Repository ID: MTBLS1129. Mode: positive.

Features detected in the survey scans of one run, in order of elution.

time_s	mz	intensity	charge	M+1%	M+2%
369	168.024	3.8e3	-	-	-
369	304.654	7.7e3	2	42	-
369	340.323	6.8e3	-	-	-
369	476.275	4.6e3	1	22	-
369	570.354	2.3e4	1	31	-
369	369.350	6.2e3	-	-	-
369	546.351	5.8e3	1	33	-
369	492.242	4.3e3	-	-	-
370	462.297	9.5e3	1	26	-
370	605.548	5.7e3	-	-	-
370	496.563	1.6e4	-	-	-
370	309.623	9.3e3	-	-	-
370	126.990	4.8e3	-	-	-
370	268.660	4.7e3	-	-	-
370	301.635	4.3e3	2	36	-
370	580.290	1.7e4	1	31	8
370	268.147	1.6e4	-	-	-
370	276.654	6.4e3	2	28	-
370	478.327	5.7e3	1	26	-
370	597.280	5.7e3	-	-	-
371	474.356	4.2e3	-	-	-
371	167.549	4.0e3	-	-	-
372	332.331	4.8e3	-	-	-
372	184.003	1.1e4	-	-	-
373	232.927	5.9e3	-	-	-
373	282.903	4.8e3	-	-	-
373	217.104	4.4e3	-	-	-
373	478.322	8.8e3	1	36	-
374	255.945	9.8e3	-	-	-
374	301.073	4.6e3	-	-	-
374	217.107	4.2e3	-	-	-
374	282.907	4.1e3	-	-	-
374	504.308	1.6e4	1	25	-
374	285.221	6.0e3	-	-	-
374	359.186	5.8e3	-	-	-
374	236.995	4.2e3	-	-	-
375	125.085	5.3e3	-	-	-
375	796.537	1.2e4	1	48	-
375	435.285	5.6e3	-	-	-
375	383.192	3.7e3	-	-	-
